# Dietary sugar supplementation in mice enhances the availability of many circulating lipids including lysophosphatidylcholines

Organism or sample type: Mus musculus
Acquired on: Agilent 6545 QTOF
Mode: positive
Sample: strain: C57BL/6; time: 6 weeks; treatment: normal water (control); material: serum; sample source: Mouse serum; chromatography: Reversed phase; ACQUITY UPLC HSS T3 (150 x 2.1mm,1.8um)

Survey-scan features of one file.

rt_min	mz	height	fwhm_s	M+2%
17.70	703.5	6.3e2	7	-
17.70	945.6	4.2e2	11	-
17.70	908.6	3.6e2	14	-
17.71	868.5	7.4e2	9	-
17.71	440.4	3.3e2	10	-
17.71	908.1	3.3e2	4	-
17.72	484.4	4.1e2	8	-
17.72	704.5	3.5e2	8	-
17.73	283.3	6.4e2	10	-
17.73	1028.5	5.3e2	12	-
17.73	840.6	4.4e2	8	-
17.74	818.6	9.9e2	10	-
17.74	284.3	3.2e2	4	-
17.75	538.5	6.4e2	4	-
17.75	848.6	4.9e2	7	-
17.76	560.5	1.2e3	6	-
17.77	855.7	3.3e2	4	-
17.77	520.5	3.1e2	3	-
17.78	832.6	1.3e3	4	-
17.79	784.6	3.4e2	6	-
17.80	625.6	4.0e2	5	-
17.81	283.3	7.3e2	12	-
17.82	775.5	3.5e2	6	-
17.82	752.6	6.7e2	6	-
17.82	936.6	3.3e2	12	-
17.86	774.5	3.9e2	6	-
17.86	603.4	3.7e2	8	-
17.86	627.3	1.2e3	4	-
17.86	242.9	9.2e2	14	-
17.86	335.2	5.2e2	5	-
17.86	820.6	4.3e2	8	-
17.86	744.5	4.2e2	3	-
17.86	776.6	3.5e2	2	-
17.86	753.6	3.5e2	3	-
17.87	643.3	1.4e3	6	-
17.87	673.6	5.2e2	4	-
17.87	614.5	3.7e2	6	-
17.87	586.5	2.8e2	5	-
17.88	748.5	5.0e2	14	-
17.89	220.9	8.0e2	11	-
17.89	159.0	4.5e2	33	-
17.89	227.0	3.4e2	10	-
17.89	1271.5	2.7e2	6	-
17.90	264.9	4.5e2	13	-
17.91	788.6	1.7e3	4	-
17.92	429.4	4.2e2	14	-
17.93	766.5	1.1e3	7	-
17.93	523.4	3.7e2	5	-
17.94	792.6	4.0e2	23	-
17.95	445.4	1.2e3	10	-
17.95	832.6	3.9e2	9	-
17.97	902.6	4.0e2	7	-
17.98	507.4	7.2e2	16	-
17.98	919.6	2.9e2	5	-
18.00	820.6	8.7e2	6	-
18.00	484.4	4.5e2	14	-
18.00	774.6	3.6e2	8	-
18.00	704.5	3.5e2	28	-
18.01	761.6	3.5e2	8	-
18.01	284.3	3.2e2	6	-
18.01	440.4	3.0e2	7	-
18.02	637.5	5.3e2	5	-
18.02	568.4	3.7e2	7	-
18.02	790.6	2.9e2	9	-
18.04	679.5	9.6e2	5	-
18.04	360.4	9.1e2	6	-
18.04	752.6	4.1e2	3	-
18.04	974.5	3.1e2	5	-
18.05	658.5	1.5e3	6	-
18.05	613.5	7.2e2	6	-
18.05	824.6	3.4e2	6	-
18.06	563.5	1.5e3	5	-
18.06	585.5	9.7e2	6	-
18.06	369.4	8.4e2	20	-
18.06	863.7	7.8e2	7	-
18.06	652.6	3.5e2	3	-
18.06	820.5	1.6e3	8	-
18.06	1470.9	8.8e2	5	-
18.06	607.5	5.6e2	4	-
18.06	877.7	4.7e2	5	-
18.06	792.6	3.9e2	3	-
18.07	769.4	5.5e2	9	-
18.07	614.5	4.8e2	8	-
18.07	905.5	4.7e2	6	-
18.07	794.6	4.6e2	8	-
18.07	888.5	3.6e2	5	-
18.07	428.4	3.2e2	6	-
18.08	768.9	7.3e2	6	-
18.08	664.6	5.5e2	6	-
18.08	501.4	2.9e2	3	-
18.09	1492.9	1.2e3	6	-
18.09	651.6	1.1e3	6	-
18.09	586.5	4.0e2	7	-
18.10	567.4	9.6e2	11	-
18.10	824.6	5.7e2	6	-
18.10	562.5	2.8e2	3	-
18.11	529.5	7.0e2	5	-
18.11	758.6	3.5e2	10	-
18.11	757.5	3.3e2	13	-
18.11	689.5	4.9e2	7	-
18.11	936.6	2.8e2	2	-
18.12	696.5	5.3e2	5	-
18.12	761.6	4.4e2	6	-
18.13	1109.7	2.8e2	3	-
18.14	788.6	3.8e2	7	-
18.15	535.4	3.9e2	5	-
18.16	429.4	3.4e2	12	-
18.17	809.6	3.2e2	3	-
18.18	746.6	8.8e2	10	-
18.19	264.9	4.9e2	25	-
18.19	660.5	4.6e2	36	-
18.20	864.5	2.9e2	5	-
18.20	893.5	2.8e2	6	-
18.21	836.6	3.5e2	3	-
18.21	805.6	3.4e2	5	-
18.22	450.4	4.9e2	5	-
18.22	806.6	3.2e2	5	-
18.23	879.7	3.6e2	5	-
18.24	634.5	6.0e2	4	-
18.24	890.5	4.0e2	5	-
18.24	784.6	3.4e2	4	-
18.25	801.6	1.6e3	7	-
18.25	822.5	1.6e3	7	-
18.25	865.7	4.6e2	6	-
18.25	601.4	3.6e2	3	-
18.25	440.4	3.2e2	9	-
18.25	529.5	3.0e2	3	-
18.26	759.6	8.4e2	12	-
18.26	764.6	4.4e2	4	-
18.26	585.5	3.9e2	4	-
18.28	655.5	1.2e3	6	-
18.29	800.6	1.0e3	9	-
18.29	337.3	5.0e2	3	-
18.29	637.6	3.3e2	3	-
18.29	284.3	3.1e2	5	-
18.30	572.4	5.3e2	233	-
18.30	484.4	3.6e2	4	-
18.30	788.6	3.4e2	4	-
18.30	702.5	3.5e2	5	-
18.30	811.6	2.9e2	7	-
18.31	535.4	4.2e2	5	-
18.31	748.5	3.9e2	7	-
18.32	758.6	3.7e2	3	-
18.32	838.6	3.0e2	8	-
18.33	626.6	6.2e2	8	-
18.34	796.6	6.5e2	5	-
18.34	672.4	3.1e2	8	-
18.35	575.5	4.3e2	9	-
18.35	581.6	4.2e2	6	-
18.36	776.5	3.9e2	5	-
18.36	288.9	3.3e2	6	-
18.37	560.5	1.2e3	9	-
18.37	413.4	5.3e2	6	-
18.38	796.5	1.2e3	6	-
18.38	839.7	3.4e2	6	-
18.40	864.5	4.0e2	8	-
18.41	549.4	3.7e2	4	-
18.44	565.4	3.4e2	5	-
18.45	762.6	6.9e2	15	-
18.45	716.4	3.3e2	27	-
18.46	227.0	4.7e2	27	-
18.46	679.5	3.8e2	4	-
18.46	758.6	3.4e2	18	-
18.47	663.5	1.0e3	6	-
18.47	658.5	5.0e2	7	-
18.47	288.9	3.7e2	6	-
18.48	784.6	4.2e2	10	-
18.49	639.6	4.4e2	10	-
18.49	484.4	3.7e2	30	-
18.49	159.0	3.7e2	3	-
18.50	528.4	4.3e2	123	-
18.51	639.7	3.4e2	2	-
18.52	772.6	6.2e2	6	-
18.52	778.6	6.0e2	7	-
18.53	570.5	5.7e2	7	-
18.53	585.4	4.1e2	6	-
18.54	515.4	9.6e2	7	-
18.54	601.5	3.5e2	4	-
18.54	812.7	9.6e2	7	-
18.54	834.6	3.6e2	4	-
18.55	283.3	7.6e2	40	-
18.55	833.7	5.9e2	8	-
18.56	529.5	1.9e3	5	-
18.56	810.6	1.4e3	9	-
18.56	1484.9	1.1e3	6	-
18.56	1506.9	1.0e3	6	-
18.57	569.5	1.0e3	6	-
18.57	775.9	9.4e2	7	-
18.57	878.6	2.8e2	5	-
18.58	811.7	1.8e3	6	-
18.58	728.6	1.2e3	7	-
18.59	684.6	1.3e3	5	-
18.59	776.4	7.6e2	8	-
18.59	798.5	7.6e2	8	-
18.59	772.6	4.7e2	8	-
18.59	802.6	6.5e2	7	-
18.59	705.5	6.3e2	7	-
18.59	704.5	4.4e2	39	-
18.59	841.7	3.7e2	3	-
18.60	780.6	9.2e2	6	-
